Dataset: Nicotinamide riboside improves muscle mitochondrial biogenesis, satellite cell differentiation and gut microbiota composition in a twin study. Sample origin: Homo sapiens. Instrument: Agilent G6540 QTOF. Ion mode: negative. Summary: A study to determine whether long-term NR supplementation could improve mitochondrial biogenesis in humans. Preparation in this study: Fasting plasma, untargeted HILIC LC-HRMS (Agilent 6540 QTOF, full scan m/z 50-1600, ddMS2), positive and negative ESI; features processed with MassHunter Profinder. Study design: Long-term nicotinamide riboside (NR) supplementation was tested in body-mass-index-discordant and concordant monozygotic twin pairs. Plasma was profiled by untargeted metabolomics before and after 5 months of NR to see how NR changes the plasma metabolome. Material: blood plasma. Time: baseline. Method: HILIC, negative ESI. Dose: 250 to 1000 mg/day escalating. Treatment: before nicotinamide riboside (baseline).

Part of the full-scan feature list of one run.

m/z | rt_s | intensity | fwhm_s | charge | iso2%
458.995 | 449 | 8.4e2 | 6 | - | -
418.995 | 450 | 9.4e2 | 12 | - | -
350.993 | 450 | 8.7e2 | 15 | - | -
346.997 | 450 | 8.7e2 | 15 | - | -
554.997 | 450 | 8.5e2 | 35 | - | -
318.988 | 450 | 1.0e3 | 6 | - | -
572.996 | 451 | 9.7e2 | 34 | - | -
580.995 | 451 | 9.4e2 | 20 | - | -
118.993 | 452 | 1.0e3 | 2 | - | -
308.999 | 452 | 9.0e2 | 4 | - | -
272.958 | 453 | 1.3e3 | 4 | - | -
134.866 | 453 | 1.1e3 | 7 | - | -
132.868 | 453 | 9.8e2 | 3 | - | -
589.002 | 453 | 8.8e2 | 6 | - | -
246.960 | 453 | 1.0e3 | 3 | - | -
382.996 | 455 | 8.4e2 | 17 | - | -
423.002 | 456 | 9.3e2 | 12 | - | -
160.842 | 456 | 9.2e2 | 2 | - | -
362.994 | 457 | 8.8e2 | 8 | - | -
370.996 | 457 | 8.6e2 | 9 | - | -
358.996 | 458 | 1.2e3 | 17 | - | -
484.996 | 458 | 9.8e2 | 13 | - | -
522.996 | 458 | 9.9e2 | 11 | - | -
388.994 | 458 | 9.7e2 | 28 | - | -
416.996 | 458 | 9.5e2 | 24 | - | -
268.990 | 459 | 9.9e2 | 4 | - | -
390.996 | 459 | 9.8e2 | 25 | - | -
415.000 | 459 | 9.2e2 | 10 | - | -
472.998 | 459 | 8.5e2 | 9 | - | -
343.996 | 459 | 8.9e2 | 8 | - | -
324.992 | 459 | 8.3e2 | 21 | - | -
356.999 | 460 | 1.0e3 | 7 | - | -
374.995 | 460 | 8.9e2 | 5 | - | -
438.995 | 460 | 8.8e2 | 41 | - | -
500.998 | 461 | 1.1e3 | 21 | - | -
458.991 | 461 | 9.8e2 | 24 | - | -
376.990 | 461 | 9.4e2 | 40 | - | -
514.997 | 461 | 9.0e2 | 15 | - | -
672.992 | 461 | 8.4e2 | 5 | - | -
550.994 | 462 | 8.4e2 | 9 | - | -
583.000 | 463 | 1.0e3 | 16 | - | -
695.001 | 463 | 1.0e3 | 4 | - | -
392.984 | 463 | 8.8e2 | 10 | - | -
422.995 | 463 | 8.5e2 | 17 | - | -
440.997 | 463 | 1.2e3 | 25 | - | -
520.993 | 464 | 9.5e2 | 6 | - | -
404.999 | 464 | 8.6e2 | 13 | - | -
368.993 | 464 | 9.7e2 | 4 | - | -
524.993 | 464 | 8.8e2 | 4 | - | -
418.993 | 464 | 8.6e2 | 4 | - | -
511.001 | 464 | 8.6e2 | 16 | - | -
406.994 | 465 | 9.9e2 | 15 | - | -
615.001 | 465 | 9.3e2 | 39 | - | -
649.007 | 466 | 9.3e2 | 4 | - | -
268.985 | 466 | 8.6e2 | 10 | - | -
453.000 | 466 | 8.5e2 | 9 | - | -
536.994 | 466 | 8.5e2 | 5 | - | -
729.004 | 466 | 8.4e2 | 32 | - | -
535.000 | 466 | 9.4e2 | 10 | - | -
762.997 | 466 | 9.4e2 | 7 | - | -
336.993 | 466 | 8.6e2 | 12 | - | -
434.995 | 467 | 9.8e2 | 12 | - | -
432.993 | 467 | 9.0e2 | 6 | - | -
533.001 | 467 | 1.0e3 | 27 | - | -
517.001 | 467 | 9.0e2 | 12 | - | -
408.993 | 468 | 1.0e3 | 31 | - | -
520.988 | 468 | 9.9e2 | 4 | - | -
474.997 | 469 | 9.0e2 | 5 | - | -
605.001 | 469 | 9.0e2 | 7 | - | -
490.994 | 470 | 9.3e2 | 10 | - | -
228.991 | 470 | 8.9e2 | 16 | - | -
324.993 | 470 | 1.3e3 | 27 | - | -
467.000 | 471 | 8.8e2 | 4 | - | -
226.994 | 472 | 9.0e2 | 23 | - | -
239.015 | 472 | 1.0e3 | 2 | - | -
342.991 | 472 | 9.3e2 | 15 | - | -
432.996 | 473 | 9.7e2 | 28 | - | -
296.996 | 473 | 9.1e2 | 33 | - | -
691.001 | 473 | 8.4e2 | 25 | - | -
520.992 | 473 | 8.3e2 | 4 | - | -
341.002 | 474 | 9.0e2 | 12 | - | -
484.995 | 474 | 9.0e2 | 21 | - | -
426.990 | 474 | 8.7e2 | 9 | - | -
494.999 | 474 | 8.7e2 | 7 | - | -
473.000 | 474 | 1.1e3 | 21 | - | -
336.859 | 476 | 1.3e3 | 4 | - | -
635.000 | 477 | 9.1e2 | 9 | - | -
302.994 | 477 | 9.1e2 | 7 | - | -
457.000 | 477 | 8.5e2 | 10 | - | -
350.992 | 477 | 9.7e2 | 13 | - | -
468.990 | 477 | 8.4e2 | 14 | - | -
679.007 | 478 | 8.7e2 | 7 | - | -
488.995 | 478 | 8.6e2 | 12 | - | -
405.001 | 478 | 9.8e2 | 6 | - | -
382.993 | 478 | 8.8e2 | 5 | - | -
402.998 | 479 | 9.2e2 | 18 | - | -
571.002 | 479 | 9.0e2 | 13 | - | -
340.997 | 479 | 8.8e2 | 11 | - | -
515.003 | 479 | 8.5e2 | 6 | - | -
228.994 | 480 | 9.8e2 | 3 | - | -
